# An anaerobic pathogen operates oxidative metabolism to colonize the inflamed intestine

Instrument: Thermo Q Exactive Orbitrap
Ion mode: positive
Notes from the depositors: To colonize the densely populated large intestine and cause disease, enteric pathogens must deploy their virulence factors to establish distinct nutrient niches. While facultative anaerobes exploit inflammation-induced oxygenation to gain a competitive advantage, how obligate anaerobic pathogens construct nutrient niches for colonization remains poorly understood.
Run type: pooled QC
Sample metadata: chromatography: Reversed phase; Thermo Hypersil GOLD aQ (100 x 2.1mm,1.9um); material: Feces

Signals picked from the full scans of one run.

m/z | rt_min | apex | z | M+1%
110.0200 | 21.81 | 1.2e6 | - | -
162.0761 | 21.82 | 1.1e6 | - | -
118.0862 | 21.83 | 1.7e6 | - | -
74.0964 | 21.83 | 9.2e5 | - | -
83.0609 | 21.84 | 1.6e6 | - | -
84.0813 | 21.85 | 5.4e6 | - | -
80.0498 | 21.85 | 1.6e6 | - | -
84.0812 | 21.86 | 5.0e6 | - | -
111.0201 | 21.86 | 1.4e6 | - | -
162.0761 | 21.86 | 1.1e6 | - | -
80.0498 | 21.87 | 1.7e6 | - | -
83.0609 | 21.87 | 1.5e6 | - | -
98.5122 | 21.88 | 8.2e5 | - | -
84.0812 | 21.89 | 4.8e6 | - | -
118.0862 | 21.89 | 1.7e6 | - | -
111.0201 | 21.89 | 1.4e6 | - | -
110.0199 | 21.90 | 1.0e6 | - | -
83.0609 | 21.92 | 1.8e6 | - | -
118.0861 | 21.92 | 1.6e6 | - | -
84.0812 | 21.94 | 5.2e6 | - | -
111.0201 | 21.95 | 1.6e6 | - | -
84.0812 | 21.95 | 5.3e6 | - | -
98.5122 | 21.96 | 8.1e5 | - | -
90.5262 | 21.96 | 8.0e5 | - | -
84.0812 | 21.97 | 4.9e6 | - | -
92.0372 | 21.97 | 9.9e5 | - | -
111.0201 | 21.97 | 1.7e6 | - | -
118.0862 | 21.98 | 1.4e6 | - | -
83.0608 | 22.00 | 1.6e6 | - | -
84.0812 | 22.01 | 5.2e6 | - | -
162.0761 | 22.01 | 1.1e6 | - | -
111.0201 | 22.02 | 1.4e6 | - | -
84.0812 | 22.03 | 5.2e6 | - | -
83.0608 | 22.04 | 1.6e6 | - | -
98.5122 | 22.05 | 8.2e5 | - | -
84.0812 | 22.06 | 5.3e6 | 1 | 6
80.0498 | 22.06 | 1.7e6 | - | -
118.0861 | 22.07 | 1.8e6 | - | -
83.0609 | 22.07 | 1.6e6 | - | -
111.0201 | 22.07 | 1.5e6 | - | -
162.0761 | 22.07 | 1.2e6 | - | -
84.0812 | 22.09 | 5.4e6 | - | -
118.0862 | 22.10 | 1.7e6 | - | -
111.0201 | 22.10 | 1.6e6 | - | -
84.0812 | 22.12 | 5.3e6 | 1 | 6
83.0609 | 22.12 | 1.7e6 | - | -
111.0201 | 22.13 | 1.6e6 | - | -
74.0964 | 22.13 | 8.3e5 | - | -
92.0372 | 22.14 | 1.0e6 | - | -
98.5122 | 22.15 | 8.2e5 | - | -
90.5262 | 22.15 | 8.1e5 | - | -
111.0202 | 22.15 | 1.5e6 | - | -
84.0812 | 22.16 | 5.1e6 | - | -
83.0609 | 22.16 | 1.5e6 | - | -
80.0498 | 22.16 | 1.7e6 | - | -
111.0201 | 22.17 | 1.5e6 | - | -
80.0498 | 22.17 | 1.5e6 | - | -
90.5262 | 22.18 | 7.9e5 | - | -
83.0608 | 22.18 | 1.4e6 | - | -
74.0964 | 22.19 | 8.2e5 | - | -
84.0812 | 22.20 | 5.3e6 | 1 | 6
90.5262 | 22.21 | 7.8e5 | - | -
83.0609 | 22.22 | 1.7e6 | - | -
118.0861 | 22.22 | 1.7e6 | - | -
74.0964 | 22.22 | 8.2e5 | - | -
111.0201 | 22.23 | 1.6e6 | - | -
118.0861 | 22.23 | 1.8e6 | - | -
84.0812 | 22.25 | 5.4e6 | - | -
98.5122 | 22.25 | 8.5e5 | - | -
80.0498 | 22.26 | 1.7e6 | - | -
84.0812 | 22.27 | 5.2e6 | 1 | 0
228.1959 | 22.27 | 8.9e5 | - | -
92.0372 | 22.27 | 9.8e5 | - | -
84.0812 | 22.29 | 5.6e6 | 1 | 6
118.0861 | 22.29 | 1.8e6 | - | -
111.0201 | 22.29 | 1.7e6 | 1 | 1
162.0761 | 22.29 | 1.2e6 | - | -
74.0964 | 22.29 | 8.2e5 | - | -
83.0609 | 22.30 | 1.9e6 | - | -
84.0812 | 22.30 | 5.7e6 | - | -
431.3843 | 22.31 | 2.0e6 | - | -
90.5262 | 22.31 | 8.0e5 | - | -
80.0498 | 22.31 | 1.7e6 | - | -
83.0609 | 22.32 | 2.0e6 | - | -
84.0812 | 22.33 | 6.0e6 | - | -
226.1802 | 22.33 | 3.4e6 | - | -
111.0201 | 22.33 | 1.7e6 | - | -
408.3084 | 22.33 | 1.4e6 | 1 | 24
110.0200 | 22.33 | 1.3e6 | - | -
92.0372 | 22.33 | 1.0e6 | - | -
80.0498 | 22.34 | 1.7e6 | - | -
228.1959 | 22.34 | 1.9e6 | 1 | 14
83.0609 | 22.34 | 1.9e6 | - | -
118.0862 | 22.34 | 1.7e6 | - | -
84.0812 | 22.35 | 5.3e6 | - | -
98.5122 | 22.35 | 8.9e5 | - | -
87.0808 | 22.35 | 7.9e5 | - | -
84.0813 | 22.37 | 4.6e6 | - | -
84.0812 | 22.38 | 5.5e6 | - | -
111.0201 | 22.39 | 1.6e6 | - | -
83.0608 | 22.40 | 1.8e6 | - | -
162.0761 | 22.40 | 1.2e6 | - | -
98.5122 | 22.40 | 9.2e5 | - | -
84.0812 | 22.41 | 5.3e6 | 1 | 7
83.0609 | 22.41 | 1.9e6 | 1 | 1
111.0201 | 22.41 | 1.6e6 | - | -
110.0199 | 22.41 | 1.3e6 | - | -
84.0812 | 22.41 | 5.8e6 | 1 | 6
83.0609 | 22.42 | 1.6e6 | 1 | 1
162.0761 | 22.42 | 1.1e6 | - | -
80.0498 | 22.42 | 1.7e6 | - | -
84.0812 | 22.44 | 5.2e6 | - | -
84.0812 | 22.45 | 5.4e6 | - | -
83.0608 | 22.45 | 1.8e6 | - | -
111.0201 | 22.45 | 1.6e6 | - | -
84.0812 | 22.46 | 6.0e6 | - | -
83.0609 | 22.46 | 1.8e6 | - | -
118.0861 | 22.46 | 1.6e6 | - | -
92.0372 | 22.46 | 1.0e6 | - | -
110.0199 | 22.47 | 1.4e6 | - | -
90.5262 | 22.47 | 8.2e5 | - | -
80.0498 | 22.48 | 1.8e6 | - | -
84.0812 | 22.49 | 5.3e6 | - | -
110.0199 | 22.49 | 1.2e6 | - | -
84.0812 | 22.50 | 5.2e6 | - | -
98.5122 | 22.51 | 9.7e5 | - | -
110.0199 | 22.51 | 1.3e6 | - | -
84.0812 | 22.52 | 5.3e6 | - | -
83.0609 | 22.52 | 1.7e6 | - | -
98.5122 | 22.53 | 9.1e5 | - | -
80.0498 | 22.54 | 1.8e6 | - | -
84.0812 | 22.55 | 5.1e6 | - | -
84.0812 | 22.56 | 4.8e6 | - | -
118.0861 | 22.57 | 1.8e6 | - | -
84.0812 | 22.59 | 4.7e6 | - | -
118.0862 | 22.61 | 1.8e6 | - | -
84.0812 | 22.62 | 5.3e6 | - | -
83.0609 | 22.62 | 1.8e6 | - | -
92.0372 | 22.62 | 9.7e5 | - | -
84.0812 | 22.63 | 5.2e6 | - | -
80.0498 | 22.63 | 1.7e6 | - | -
111.0201 | 22.63 | 1.7e6 | - | -
118.0862 | 22.67 | 1.6e6 | - | -
98.5122 | 22.67 | 9.4e5 | - | -
80.0498 | 22.68 | 1.7e6 | - | -
84.0812 | 22.69 | 5.5e6 | 1 | 6
83.0609 | 22.69 | 1.8e6 | - | -
84.0812 | 22.70 | 5.8e6 | 1 | 6
83.0609 | 22.70 | 1.8e6 | - | -
111.0201 | 22.70 | 1.8e6 | - | -
80.0498 | 22.71 | 1.8e6 | - | -
118.0861 | 22.72 | 1.7e6 | - | -
554.1758 | 22.75 | 8.2e5 | - | -
80.0498 | 22.76 | 1.8e6 | - | -
83.0609 | 22.76 | 1.9e6 | - | -
90.5262 | 22.76 | 8.8e5 | - | -
92.0372 | 22.77 | 1.1e6 | - | -
111.0201 | 22.79 | 1.7e6 | - | -
80.0498 | 22.80 | 1.6e6 | - | -
226.1802 | 22.81 | 1.9e6 | 1 | 14
228.1959 | 22.81 | 2.3e6 | 1 | 13
431.3842 | 22.81 | 1.4e6 | 1 | 25
244.1907 | 22.81 | 1.4e6 | 1 | 15
408.3083 | 22.81 | 9.4e5 | 1 | 24
84.0812 | 22.82 | 5.7e6 | - | -
83.0608 | 22.82 | 2.0e6 | - | -
111.0201 | 22.82 | 1.8e6 | - | -
80.0498 | 22.82 | 1.7e6 | - | -
110.0199 | 22.82 | 1.5e6 | - | -
98.5122 | 22.83 | 1.0e6 | - | -
90.5262 | 22.84 | 8.9e5 | - | -
118.0861 | 22.84 | 1.6e6 | - | -
111.0201 | 22.85 | 1.7e6 | - | -
80.0498 | 22.86 | 1.6e6 | - | -
90.5262 | 22.86 | 8.3e5 | - | -
118.0861 | 22.87 | 1.6e6 | - | -
118.0861 | 22.91 | 1.6e6 | - | -
84.0812 | 22.92 | 5.7e6 | 1 | 6
111.0201 | 22.92 | 1.8e6 | - | -
83.0609 | 22.92 | 1.7e6 | - | -
110.0200 | 22.92 | 1.4e6 | - | -
84.0812 | 22.94 | 5.7e6 | 1 | 5
84.0813 | 22.95 | 6.1e6 | 1 | 5
83.0609 | 22.95 | 2.0e6 | - | -
111.0202 | 22.95 | 1.9e6 | - | -
110.0200 | 22.95 | 1.6e6 | - | -
162.0761 | 22.95 | 1.3e6 | - | -
102.0339 | 22.95 | 8.0e5 | - | -
84.0812 | 22.96 | 5.8e6 | - | -
110.0200 | 22.96 | 1.6e6 | - | -
118.0862 | 22.97 | 1.8e6 | - | -
112.0178 | 22.98 | 7.9e5 | - | -
118.0862 | 22.98 | 1.7e6 | - | -
80.0498 | 22.99 | 1.6e6 | - | -
98.5122 | 22.99 | 1.1e6 | - | -
80.0498 | 23.01 | 1.6e6 | - | -
118.0861 | 23.01 | 1.8e6 | - | -
111.0201 | 23.01 | 1.6e6 | - | -
84.0812 | 23.02 | 5.7e6 | 1 | 6
110.0200 | 23.03 | 1.2e6 | - | -
80.0498 | 23.04 | 1.7e6 | - | -
111.0201 | 23.04 | 1.6e6 | - | -
84.0812 | 23.04 | 5.6e6 | 1 | 6
84.0812 | 23.07 | 5.5e6 | 1 | 7
84.0812 | 23.08 | 5.7e6 | 1 | 6
111.0201 | 23.08 | 1.8e6 | - | -
83.0609 | 23.08 | 1.7e6 | - | -
98.5122 | 23.08 | 1.1e6 | - | -
90.5262 | 23.08 | 8.8e5 | - | -
110.0200 | 23.10 | 1.5e6 | - | -
80.0498 | 23.11 | 1.7e6 | - | -
87.0808 | 23.11 | 7.8e5 | - | -
84.0812 | 23.11 | 5.8e6 | - | -
111.0202 | 23.11 | 1.8e6 | - | -
83.0609 | 23.13 | 1.7e6 | - | -
118.0862 | 23.13 | 1.6e6 | - | -
80.0498 | 23.14 | 1.7e6 | - | -
80.0498 | 23.16 | 1.7e6 | - | -
118.0862 | 23.19 | 1.7e6 | - | -
84.0812 | 23.19 | 5.4e6 | - | -
83.0609 | 23.20 | 1.8e6 | - | -
111.0202 | 23.21 | 1.5e6 | - | -
84.0813 | 23.22 | 5.6e6 | - | -
110.0200 | 23.22 | 1.6e6 | 1 | 1
84.0812 | 23.22 | 5.6e6 | 1 | 0
118.0862 | 23.23 | 1.6e6 | - | -
84.0813 | 23.23 | 4.7e6 | 1 | 0
83.0609 | 23.24 | 1.7e6 | - | -
84.0812 | 23.25 | 5.6e6 | 1 | 6
111.0202 | 23.25 | 1.8e6 | - | -
80.0498 | 23.25 | 1.7e6 | - | -
182.9853 | 23.25 | 7.9e5 | - | -
84.0812 | 23.26 | 4.9e6 | - | -
110.0200 | 23.27 | 1.6e6 | - | -
83.0609 | 23.28 | 1.8e6 | - | -
111.0202 | 23.28 | 1.6e6 | - | -
84.0812 | 23.29 | 5.7e6 | - | -
80.0498 | 23.29 | 1.8e6 | - | -
110.0200 | 23.29 | 1.6e6 | - | -
92.0372 | 23.29 | 1.1e6 | - | -
98.5122 | 23.29 | 1.2e6 | - | -
118.0862 | 23.33 | 1.5e6 | - | -
84.0812 | 23.33 | 5.7e6 | - | -
118.0862 | 23.33 | 1.6e6 | - | -
90.5262 | 23.34 | 1.0e6 | - | -
84.0812 | 23.37 | 5.4e6 | - | -
80.0498 | 23.38 | 1.7e6 | - | -
110.0200 | 23.38 | 1.6e6 | - | -
84.0812 | 23.39 | 5.4e6 | - | -
84.0812 | 23.40 | 5.3e6 | - | -
118.0862 | 23.40 | 1.5e6 | - | -
90.5262 | 23.40 | 1.3e6 | - | -
84.0812 | 23.41 | 5.7e6 | - | -
110.0200 | 23.41 | 1.6e6 | - | -
80.0498 | 23.41 | 1.6e6 | - | -
80.0498 | 23.42 | 1.7e6 | - | -
84.0812 | 23.43 | 5.5e6 | - | -
98.5122 | 23.43 | 1.2e6 | - | -
111.0202 | 23.43 | 1.6e6 | - | -
92.0372 | 23.43 | 1.0e6 | - | -
102.0340 | 23.43 | 1.0e6 | - | -
87.0808 | 23.43 | 7.8e5 | - | -
84.0812 | 23.44 | 6.0e6 | 1 | 6
111.0201 | 23.44 | 1.8e6 | - | -
110.0200 | 23.44 | 1.8e6 | - | -
118.0862 | 23.44 | 1.5e6 | - | -
80.0498 | 23.45 | 1.7e6 | - | -
90.5262 | 23.46 | 1.4e6 | - | -
83.0609 | 23.47 | 1.4e6 | - | -
80.0498 | 23.48 | 1.7e6 | - | -
84.0812 | 23.50 | 5.3e6 | - | -
118.0861 | 23.51 | 1.6e6 | - | -
92.0372 | 23.53 | 1.0e6 | - | -
84.0812 | 23.53 | 5.3e6 | - | -
90.5262 | 23.54 | 1.4e6 | - | -
84.0812 | 23.55 | 5.7e6 | - | -
118.0862 | 23.55 | 1.8e6 | - | -
111.0201 | 23.57 | 1.6e6 | - | -
84.0812 | 23.58 | 5.5e6 | - | -
80.0498 | 23.58 | 1.7e6 | - | -
83.0609 | 23.58 | 1.7e6 | - | -
90.5262 | 23.58 | 1.4e6 | - | -
80.0498 | 23.59 | 1.6e6 | - | -
80.0498 | 23.60 | 1.6e6 | - | -
84.0812 | 23.61 | 5.9e6 | 1 | 6
92.0372 | 23.61 | 1.0e6 | - | -
338.3416 | 23.61 | 4.4e6 | 1 | 23
110.0200 | 23.61 | 1.8e6 | - | -
87.0808 | 23.61 | 8.0e5 | - | -
111.0201 | 23.63 | 1.7e6 | - | -
84.0812 | 23.63 | 5.9e6 | 1 | 6
83.0609 | 23.63 | 1.8e6 | - | -
111.0202 | 23.64 | 1.6e6 | - | -
90.5262 | 23.64 | 1.4e6 | - | -
98.5122 | 23.64 | 1.3e6 | - | -
92.0372 | 23.64 | 1.0e6 | - | -
182.9853 | 23.64 | 7.8e5 | - | -
80.0498 | 23.65 | 1.6e6 | - | -
83.0609 | 23.65 | 1.9e6 | - | -
92.0372 | 23.65 | 9.2e5 | - | -
110.0200 | 23.66 | 1.9e6 | - | -
162.0761 | 23.66 | 9.9e5 | - | -
182.9853 | 23.67 | 8.3e5 | - | -
182.9852 | 23.69 | 8.0e5 | - | -
84.0813 | 23.71 | 5.3e6 | - | -
83.0609 | 23.71 | 2.1e6 | - | -
182.9852 | 23.71 | 9.2e5 | - | -
84.0812 | 23.71 | 6.0e6 | - | -
102.0339 | 23.71 | 1.2e6 | - | -
118.0862 | 23.72 | 1.8e6 | - | -
84.0812 | 23.74 | 6.0e6 | - | -
182.9853 | 23.74 | 9.2e5 | - | -
84.0812 | 23.74 | 5.7e6 | - | -
80.0498 | 23.75 | 1.4e6 | - | -
84.0812 | 23.75 | 5.7e6 | - | -
80.0498 | 23.76 | 1.5e6 | - | -
110.0200 | 23.77 | 2.1e6 | - | -
84.0812 | 23.78 | 6.2e6 | 1 | 5
83.0608 | 23.78 | 2.0e6 | - | -
90.5262 | 23.79 | 1.3e6 | - | -
98.5122 | 23.79 | 1.7e6 | - | -
83.0609 | 23.79 | 1.5e6 | - | -
118.0861 | 23.80 | 1.8e6 | - | -
84.0812 | 23.81 | 6.2e6 | 1 | 6
110.0199 | 23.81 | 2.3e6 | - | -
80.0498 | 23.81 | 1.5e6 | - | -
90.5262 | 23.81 | 1.3e6 | - | -
92.0372 | 23.81 | 1.1e6 | - | -
87.0808 | 23.81 | 7.9e5 | - | -
111.0201 | 23.82 | 1.4e6 | - | -
83.0608 | 23.82 | 1.8e6 | - | -
84.0812 | 23.83 | 6.3e6 | - | -
110.0199 | 23.83 | 2.6e6 | - | -
80.0498 | 23.83 | 1.4e6 | - | -
98.5122 | 23.84 | 1.8e6 | - | -
83.0609 | 23.85 | 1.6e6 | - | -
84.0812 | 23.85 | 5.9e6 | - | -
98.5122 | 23.85 | 1.9e6 | - | -
118.0861 | 23.86 | 1.8e6 | - | -
113.9636 | 23.86 | 7.8e5 | - | -
83.0608 | 23.86 | 1.8e6 | - | -
111.0201 | 23.86 | 1.2e6 | - | -
84.0812 | 23.87 | 5.8e6 | - | -
110.0199 | 23.87 | 2.4e6 | - | -
84.0812 | 23.88 | 6.0e6 | - | -
118.0861 | 23.89 | 1.7e6 | - | -
80.0498 | 23.89 | 1.3e6 | - | -
83.0609 | 23.91 | 1.7e6 | - | -
110.0199 | 23.91 | 2.9e6 | - | -
90.5262 | 23.92 | 1.1e6 | - | -
84.0812 | 23.92 | 6.3e6 | - | -
111.0201 | 23.92 | 1.3e6 | - | -
102.0339 | 23.92 | 1.0e6 | - | -
98.5122 | 23.95 | 2.1e6 | - | -
118.0861 | 23.95 | 1.7e6 | - | -
83.0609 | 23.95 | 1.8e6 | - | -
90.5262 | 23.95 | 1.1e6 | - | -
89.5071 | 23.96 | 9.2e5 | - | -
84.0812 | 23.97 | 6.1e6 | - | -
110.0199 | 23.97 | 3.1e6 | - | -
90.5262 | 23.97 | 1.2e6 | - | -
83.0609 | 23.97 | 1.8e6 | - | -
80.0498 | 23.97 | 1.2e6 | - | -
113.9636 | 23.98 | 9.4e5 | - | -
182.9852 | 23.99 | 1.4e6 | - | -
111.0201 | 23.99 | 1.2e6 | - | -
154.9902 | 23.99 | 7.8e5 | - | -
84.0812 | 24.00 | 5.8e6 | 1 | 7
92.0372 | 24.00 | 9.5e5 | - | -
118.0861 | 24.01 | 1.9e6 | - | -
89.5071 | 24.01 | 8.7e5 | - | -
110.0200 | 24.02 | 2.6e6 | - | -
154.9903 | 24.02 | 7.9e5 | - | -
84.0812 | 24.03 | 6.0e6 | - | -
118.0861 | 24.03 | 1.8e6 | - | -
90.5262 | 24.03 | 1.0e6 | - | -
98.5122 | 24.03 | 2.4e6 | - | -
80.0498 | 24.03 | 1.1e6 | - | -
89.5071 | 24.03 | 9.2e5 | - | -
83.0609 | 24.04 | 1.3e6 | - | -
98.5122 | 24.04 | 2.5e6 | - | -
154.9902 | 24.05 | 8.2e5 | - | -
110.0199 | 24.05 | 3.1e6 | - | -
111.0201 | 24.05 | 1.1e6 | - | -
162.0761 | 24.05 | 7.8e5 | - | -
84.0812 | 24.06 | 6.5e6 | 1 | 6
90.5262 | 24.06 | 1.1e6 | - | -
84.0812 | 24.07 | 6.5e6 | 1 | 6
83.0608 | 24.07 | 1.9e6 | - | -
84.0812 | 24.07 | 6.6e6 | 1 | 0
84.0812 | 24.08 | 6.4e6 | 1 | 0
98.5122 | 24.08 | 2.5e6 | 1 | 1
118.0861 | 24.08 | 1.7e6 | - | -
111.0201 | 24.08 | 1.0e6 | 1 | 2
118.0861 | 24.09 | 1.7e6 | - | -
98.5122 | 24.09 | 2.4e6 | - | -
83.0609 | 24.10 | 1.7e6 | - | -
89.5070 | 24.10 | 1.0e6 | - | -
84.0812 | 24.10 | 5.6e6 | 1 | 8
98.5122 | 24.10 | 2.6e6 | - | -
